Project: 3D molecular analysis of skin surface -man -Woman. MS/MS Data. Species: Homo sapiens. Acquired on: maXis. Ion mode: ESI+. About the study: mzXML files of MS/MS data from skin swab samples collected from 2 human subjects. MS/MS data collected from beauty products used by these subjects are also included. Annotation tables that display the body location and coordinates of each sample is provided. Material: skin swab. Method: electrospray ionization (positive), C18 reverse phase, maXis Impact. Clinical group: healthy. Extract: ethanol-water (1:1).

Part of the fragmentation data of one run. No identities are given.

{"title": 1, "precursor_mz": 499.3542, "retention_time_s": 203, "peak_list": [[91.908,32],[116.847,41],[125.059,30],[127.035,38],[127.072,52],[151.038,100],[151.065,38],[152.043,30],[153.052,45],[163.041,38],[185.077,73],[199.071,30],[205.045,32],[210.114,40],[219.059,46],[220.094,32],[221.129,33],[253.069,30],[289.136,39],[291.164,31],[293.109,36],[294.839,33],[295.109,33],[313.097,59],[314.080,36],[314.891,36],[331.231,31],[333.045,47],[350.131,32],[354.669,30],[397.202,44],[453.126,33],[469.245,35],[472.250,37],[481.192,33],[496.680,40]]}

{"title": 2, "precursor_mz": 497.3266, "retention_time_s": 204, "peak_list": [[108.020,21],[117.142,23],[125.061,22],[127.034,18],[151.037,100],[152.045,19],[153.050,24],[166.084,21],[169.045,20],[185.079,61],[212.933,19],[227.074,20],[239.102,28],[253.086,19],[263.130,22],[275.136,24],[283.072,20],[289.096,18],[293.099,18],[295.080,36],[296.084,18],[297.151,20],[313.089,46],[322.143,23],[327.149,25],[367.904,18],[399.128,26],[405.006,19],[427.233,19],[437.132,18],[451.126,18],[458.131,25],[467.545,21],[469.246,39],[494.248,18],[495.223,21]]}

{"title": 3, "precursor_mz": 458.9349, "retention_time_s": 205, "peak_list": [[124.080,79],[143.064,74],[145.020,81],[151.041,77],[173.125,73],[186.119,70],[188.095,67],[199.102,71],[221.135,76],[251.124,67],[254.138,93],[261.123,67],[279.092,80],[284.299,81],[289.103,59],[299.147,69],[309.204,57],[324.957,59],[331.211,70],[345.223,56],[367.084,60],[371.083,71],[393.117,89],[431.228,63],[444.171,91],[444.888,59],[450.264,61],[450.775,74],[457.146,100],[457.186,64],[457.237,59]]}

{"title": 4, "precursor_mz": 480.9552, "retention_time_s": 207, "peak_list": [[133.086,68],[144.073,37],[163.079,40],[177.114,61],[188.100,69],[199.122,34],[210.114,40],[221.136,100],[241.153,37],[243.147,35],[251.163,34],[254.137,54],[265.164,52],[276.155,37],[287.174,32],[298.157,42],[339.713,35],[347.055,32],[347.222,36],[364.207,37],[433.205,35],[451.794,32],[455.227,37],[457.229,31],[472.283,94],[472.797,37]]}

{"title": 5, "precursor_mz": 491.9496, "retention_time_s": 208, "peak_list": [[102.066,22],[132.105,23],[133.082,20],[155.098,21],[177.109,39],[186.983,23],[191.070,23],[199.128,45],[221.137,49],[227.156,21],[243.149,100],[249.119,26],[265.158,30],[283.192,21],[287.689,24],[324.154,21],[328.258,22],[331.214,25],[332.178,21],[359.680,23],[399.172,20],[428.772,22],[441.261,21],[443.135,21],[445.220,23],[450.775,21],[472.277,40],[473.294,22],[480.796,25],[481.798,23],[483.271,56],[483.779,22],[489.025,26],[489.313,45],[489.823,42],[490.333,21]]}

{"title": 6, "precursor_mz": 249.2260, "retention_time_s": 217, "peak_list": [[92.983,52],[102.025,79],[137.059,57],[149.096,100],[154.855,74],[167.997,51],[171.117,80],[173.143,67],[189.097,72],[189.949,69],[191.021,30],[191.896,31],[207.045,74],[208.134,85],[213.162,59],[234.073,66],[243.252,56],[247.091,30],[247.128,57]]}

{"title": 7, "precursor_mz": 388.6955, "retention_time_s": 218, "peak_list": [[102.072,49],[124.086,25],[133.082,100],[135.084,36],[137.092,35],[143.093,37],[151.043,26],[152.809,39],[153.053,28],[155.096,38],[177.113,37],[188.067,29],[199.125,36],[211.003,34],[221.138,80],[226.078,26],[235.070,31],[243.137,43],[254.100,40],[265.163,40],[267.151,41],[287.107,25],[291.099,25],[292.075,31],[303.114,31],[305.103,33],[307.248,28],[332.102,32],[332.174,33],[333.169,25],[370.133,38],[378.096,33],[380.278,47],[386.168,31],[386.199,32],[386.230,38]]}

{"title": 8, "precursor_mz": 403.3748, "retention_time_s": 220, "peak_list": [[99.043,24],[107.059,36],[111.078,36],[124.079,34],[128.056,29],[132.103,26],[133.087,93],[145.065,26],[147.042,25],[155.098,33],[166.086,27],[168.105,32],[177.108,40],[199.119,31],[199.141,31],[200.128,27],[212.132,24],[221.133,100],[229.022,28],[231.132,31],[235.811,35],[243.153,51],[256.280,39],[265.160,24],[305.122,29],[309.194,52],[315.676,26],[317.112,79],[345.187,29],[353.217,29],[384.147,25],[401.186,27]]}

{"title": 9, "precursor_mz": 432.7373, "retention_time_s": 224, "peak_list": [[102.067,31],[133.088,35],[134.038,17],[134.084,21],[144.076,21],[146.093,21],[155.099,42],[157.084,17],[177.111,63],[190.113,25],[193.105,17],[199.123,100],[200.125,19],[210.108,19],[220.103,20],[221.135,54],[243.144,20],[244.812,18],[260.159,19],[265.159,21],[280.176,19],[289.140,18],[305.175,19],[320.174,20],[329.087,23],[370.232,18],[389.054,17],[404.128,17],[415.246,28],[417.214,17],[417.924,22],[430.380,19],[431.127,22],[431.237,29]]}

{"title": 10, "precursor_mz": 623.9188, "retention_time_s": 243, "peak_list": [[102.066,36],[124.083,50],[161.119,33],[191.068,32],[210.115,42],[243.054,40],[243.152,40],[244.157,41],[265.167,100],[279.837,40],[286.168,45],[309.186,32],[330.194,35],[353.216,37],[369.089,42],[373.148,34],[397.231,34],[407.232,33],[428.262,37],[479.069,32],[513.211,44],[523.687,32],[530.040,45],[538.347,47],[571.370,33],[602.023,32],[603.273,32],[605.343,32],[609.035,45],[618.001,40],[620.055,35],[621.324,34],[621.683,38],[621.850,32],[622.069,46]]}

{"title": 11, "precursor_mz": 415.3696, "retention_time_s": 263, "peak_list": [[125.097,66],[144.074,74],[165.127,49],[167.071,57],[171.096,59],[177.118,97],[181.048,77],[203.110,53],[227.124,81],[228.129,54],[247.076,36],[263.089,49],[277.907,57],[295.158,64],[298.198,100],[299.116,50],[310.203,59],[314.112,53],[322.108,36],[322.144,59],[330.010,64],[338.105,43],[341.245,61],[346.229,59],[355.698,60],[357.163,41],[380.220,46],[382.252,69],[397.219,47],[397.247,56],[403.150,43],[413.225,57],[415.364,24]]}

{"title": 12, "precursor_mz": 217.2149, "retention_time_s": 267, "peak_list": [[97.099,21],[107.049,35],[125.100,60],[125.120,16],[130.995,48],[132.036,67],[135.083,42],[137.086,37],[153.094,43],[154.095,69],[160.055,48],[171.139,47],[172.140,45],[176.999,56],[177.089,40],[179.068,93],[183.032,38],[183.078,67],[189.126,28],[199.133,100],[199.185,15],[200.130,43],[201.009,47],[215.138,20]]}

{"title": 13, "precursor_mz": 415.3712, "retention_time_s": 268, "peak_list": [[132.111,66],[142.027,61],[145.114,67],[155.074,16],[155.097,100],[160.080,77],[191.066,61],[227.123,90],[277.035,52],[282.055,67],[287.162,16],[303.084,74],[317.681,26],[317.826,20],[329.096,70],[334.245,90],[341.204,67],[360.189,38],[361.229,36],[364.341,28],[365.416,33],[383.206,56],[396.240,33],[397.159,44],[399.240,61],[412.230,62],[413.261,59],[413.310,39]]}

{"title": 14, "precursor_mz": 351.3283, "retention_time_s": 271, "peak_list": [[144.059,73],[183.175,71],[192.112,80],[205.040,52],[222.099,77],[227.151,59],[253.140,46],[262.966,52],[280.984,80],[286.831,23],[287.148,23],[290.120,79],[305.183,61],[309.159,63],[315.227,52],[333.209,70],[341.763,96],[348.700,39],[349.196,100]]}

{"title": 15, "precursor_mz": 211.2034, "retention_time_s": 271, "peak_list": [[123.039,25],[133.119,46],[150.934,32],[152.928,33],[165.050,30],[170.016,37],[177.054,42],[187.166,47],[193.123,100],[209.112,40]]}

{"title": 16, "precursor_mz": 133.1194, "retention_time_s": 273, "peak_list": [[92.047,78],[106.061,100],[114.100,96]]}

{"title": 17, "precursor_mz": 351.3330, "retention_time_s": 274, "peak_list": [[96.106,7],[103.052,27],[109.081,77],[133.085,23],[161.089,64],[167.035,81],[187.115,68],[235.123,47],[245.110,72],[253.137,51],[254.212,67],[267.901,7],[268.031,45],[305.010,43],[317.167,59],[334.188,68],[343.016,56],[349.199,100]]}

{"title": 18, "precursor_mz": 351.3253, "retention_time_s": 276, "peak_list": [[78.878,33],[128.058,54],[128.989,55],[147.193,10],[152.007,37],[153.022,49],[171.118,35],[175.221,62],[183.073,34],[260.954,19],[291.151,36],[293.001,35],[297.141,33],[305.145,53],[307.133,45],[331.182,44],[332.916,45],[335.182,40],[342.717,53],[349.135,22],[349.196,100]]}

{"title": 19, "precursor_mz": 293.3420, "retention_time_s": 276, "peak_list": [[107.080,24],[131.004,31],[151.118,48],[156.095,55],[159.967,48],[160.130,100],[163.065,33],[168.109,51],[177.086,37],[199.143,35],[202.088,47],[209.121,54],[226.100,42],[235.046,41],[235.126,47],[238.998,40],[239.146,7],[252.928,59],[268.070,37],[273.207,51],[291.121,51],[291.155,43]]}

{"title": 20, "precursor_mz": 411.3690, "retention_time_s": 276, "peak_list": [[171.061,74],[185.087,66],[185.119,69],[191.115,67],[207.172,67],[208.078,64],[209.118,48],[213.111,70],[247.076,79],[265.165,56],[292.930,46],[318.142,59],[324.004,100],[325.048,67],[337.159,46],[351.176,46],[358.248,67],[364.132,61],[366.346,56],[375.046,54],[377.227,66],[393.188,67],[393.224,74],[395.140,48],[395.247,69],[409.210,49],[409.242,69]]}

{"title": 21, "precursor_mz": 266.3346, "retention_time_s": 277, "peak_list": [[128.073,46],[141.101,22],[153.057,35],[205.083,52],[224.123,6],[235.110,40],[236.228,46],[238.110,45],[247.064,41],[247.170,45],[247.255,16],[249.060,33],[249.148,100],[259.076,45],[264.228,42]]}

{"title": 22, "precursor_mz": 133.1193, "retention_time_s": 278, "peak_list": [[93.732,100],[93.781,29],[100.449,76],[107.323,78],[126.748,59]]}

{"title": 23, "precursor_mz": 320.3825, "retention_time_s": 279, "peak_list": [[122.078,57],[154.941,50],[188.957,26],[211.080,81],[222.218,64],[228.981,78],[229.008,74],[258.065,62],[258.993,40],[261.018,62],[261.182,43],[263.125,72],[272.112,100],[279.236,55],[289.212,67],[298.945,50],[302.257,67]]}

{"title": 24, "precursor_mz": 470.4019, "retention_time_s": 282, "peak_list": [[132.826,52],[146.087,62],[151.870,80],[152.078,61],[167.102,61],[209.153,69],[210.112,84],[217.157,62],[221.125,79],[223.094,61],[225.137,65],[235.813,100],[244.129,54],[283.126,62],[292.767,52],[293.192,73],[293.226,54],[295.155,55],[298.164,79],[299.124,70],[304.086,58],[333.203,48],[347.215,58],[352.228,49],[353.248,55],[356.187,55],[366.205,49],[383.253,49],[410.943,66],[411.278,90],[450.142,79],[453.272,56],[453.327,55],[468.256,55],[468.308,45],[468.842,48]]}

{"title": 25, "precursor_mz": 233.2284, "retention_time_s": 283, "peak_list": [[156.043,72],[161.982,50],[163.083,81],[172.057,61],[178.176,50],[186.068,75],[193.121,73],[197.093,92],[197.112,61],[199.062,38],[200.127,100],[202.117,73],[217.086,100],[218.096,63]]}

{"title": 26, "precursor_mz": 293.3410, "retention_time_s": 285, "peak_list": [[109.068,29],[140.106,29],[141.108,26],[151.111,26],[152.966,27],[160.132,100],[166.948,21],[172.179,23],[223.133,30],[231.167,31],[233.971,44],[237.218,29],[241.073,48],[248.072,23],[248.979,26],[255.966,22],[265.156,26],[273.180,25],[275.138,24],[291.128,26],[291.223,13]]}

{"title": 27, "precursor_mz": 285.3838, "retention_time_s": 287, "peak_list": [[90.897,69],[106.086,71],[112.077,84],[153.126,35],[165.128,81],[209.047,66],[211.129,73],[211.202,71],[215.229,21],[219.020,58],[223.097,47],[229.144,71],[230.998,79],[238.243,52],[240.009,55],[240.230,76],[240.925,42],[241.136,39],[241.241,27],[241.284,16],[242.296,40],[244.997,100],[263.003,52],[264.302,52],[265.137,44],[266.155,84],[268.188,63],[270.279,76],[275.131,95],[283.087,71]]}

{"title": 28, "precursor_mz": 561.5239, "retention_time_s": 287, "peak_list": [[114.103,65],[120.073,56],[124.081,70],[195.070,56],[199.124,78],[205.087,56],[230.088,61],[236.238,56],[269.141,90],[282.772,85],[309.181,70],[316.088,56],[337.204,65],[367.223,65],[369.140,56],[371.176,61],[374.269,59],[393.670,81],[405.376,87],[415.268,56],[421.842,78],[447.264,71],[447.319,61],[449.285,73],[470.753,61],[472.283,75],[486.973,87],[493.269,65],[501.163,68],[505.321,61],[552.743,68],[553.309,61],[554.817,70],[558.484,75],[559.213,100],[559.317,81]]}

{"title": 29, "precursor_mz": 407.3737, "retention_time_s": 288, "peak_list": [[109.060,68],[115.048,66],[183.079,70],[185.128,74],[199.109,72],[200.079,98],[224.756,79],[235.914,45],[252.227,62],[274.089,58],[275.118,64],[291.091,75],[293.207,85],[307.019,58],[315.052,49],[315.900,51],[328.184,66],[339.231,51],[345.194,75],[346.012,57],[347.057,89],[348.942,23],[361.147,100],[367.002,79],[367.086,92],[386.083,96],[392.195,89],[392.290,68],[405.206,91]]}

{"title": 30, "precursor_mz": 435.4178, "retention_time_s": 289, "peak_list": [[104.889,28],[149.126,33],[281.138,35],[281.181,33],[319.959,16],[324.148,34],[339.198,28],[339.902,37],[347.219,29],[349.143,41],[360.096,50],[374.230,32],[375.216,44],[377.084,39],[380.760,35],[387.194,36],[388.667,33],[397.176,29],[399.249,25],[405.732,30],[415.233,36],[417.253,47],[419.231,45],[419.288,37],[421.274,37],[433.219,39],[433.260,100]]}

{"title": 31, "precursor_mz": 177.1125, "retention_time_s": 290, "peak_list": [[103.064,18],[105.025,28],[112.989,18],[132.001,24],[135.103,17],[138.052,31],[149.024,100],[150.019,14],[155.025,20],[158.108,23],[159.010,20],[173.037,17],[175.116,7]]}

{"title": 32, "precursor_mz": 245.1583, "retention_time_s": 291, "peak_list": [[107.085,71],[111.117,54],[123.119,44],[124.003,51],[128.029,56],[130.999,70],[131.048,78],[158.005,65],[161.097,73],[175.016,68],[185.128,62],[195.969,86],[196.100,89],[204.113,100],[204.984,81],[206.031,62],[206.225,38],[226.007,86],[226.891,67],[227.188,70],[227.758,41],[229.084,62],[238.144,84],[239.100,60],[243.046,68],[243.074,62],[243.229,54]]}

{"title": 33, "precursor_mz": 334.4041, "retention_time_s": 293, "peak_list": [[102.059,17],[113.032,21],[125.129,17],[137.063,14],[145.050,15],[149.133,17],[167.074,17],[181.185,12],[217.923,13],[235.236,9],[245.023,18],[249.925,6],[251.251,12],[259.012,11],[273.010,16],[279.023,16],[280.273,10],[294.233,14],[295.179,16],[298.272,15],[299.272,18],[307.210,13],[316.094,20],[316.284,100],[317.160,12],[317.285,42],[318.288,15]]}

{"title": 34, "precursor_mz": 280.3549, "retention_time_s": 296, "peak_list": [[121.098,68],[177.010,61],[195.020,80],[199.163,100],[208.099,54],[213.086,95],[221.030,87],[223.126,73],[239.091,59],[249.234,55],[255.124,80],[266.142,48]]}

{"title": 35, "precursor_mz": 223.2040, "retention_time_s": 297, "peak_list": [[112.987,77],[124.075,88],[131.001,69],[149.139,56],[175.025,42],[182.947,73],[184.238,33],[204.077,100],[204.856,12]]}

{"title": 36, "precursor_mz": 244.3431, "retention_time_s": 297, "peak_list": [[101.104,80],[113.093,96],[121.013,90],[135.032,96],[145.000,86],[152.885,48],[153.045,38],[163.000,72],[215.951,100]]}

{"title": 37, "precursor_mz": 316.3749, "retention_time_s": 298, "peak_list": [[131.000,23],[133.099,22],[170.079,25],[197.197,23],[211.135,25],[215.752,7],[215.790,12],[221.001,21],[224.852,19],[232.103,18],[232.149,22],[234.956,12],[250.253,70],[251.256,21],[263.232,24],[271.933,6],[280.264,100],[281.261,50],[295.228,26],[298.268,27],[299.255,24],[300.285,20],[303.279,9]]}

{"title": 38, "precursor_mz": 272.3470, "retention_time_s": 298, "peak_list": [[101.096,3],[107.085,3],[108.088,3],[109.104,3],[116.005,2],[117.051,3],[117.970,3],[118.004,3],[155.142,3],[158.957,3],[163.144,4],[164.050,3],[173.003,3],[180.177,2],[180.995,4],[183.170,3],[188.941,4],[217.201,3],[219.209,3],[220.764,3],[224.236,11],[225.242,3],[229.205,3],[230.122,2],[230.877,3],[231.001,4],[236.232,5],[237.185,3],[239.855,3],[254.111,3],[254.246,100],[255.185,4],[255.250,18],[256.263,3],[256.910,3],[257.258,3]]}

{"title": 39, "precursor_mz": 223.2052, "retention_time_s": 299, "peak_list": [[143.087,81],[149.020,46],[155.896,81],[163.106,65],[167.013,56],[169.089,67],[174.070,83],[175.989,100],[202.092,59],[205.005,37],[212.143,37],[221.037,74]]}

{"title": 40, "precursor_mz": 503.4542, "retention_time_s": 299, "peak_list": [[119.092,32],[152.939,35],[171.132,36],[234.157,35],[242.845,38],[253.072,32],[263.310,23],[273.122,35],[284.942,27],[287.183,34],[297.070,29],[310.222,32],[311.130,40],[350.134,34],[363.215,32],[369.190,40],[376.023,42],[381.247,26],[385.193,27],[394.137,35],[406.748,22],[409.232,42],[413.118,31],[417.172,31],[433.203,32],[439.129,22],[442.970,35],[445.234,23],[445.268,40],[447.311,30],[451.838,22],[453.655,30],[469.322,21],[486.302,28],[501.265,100],[501.331,32]]}
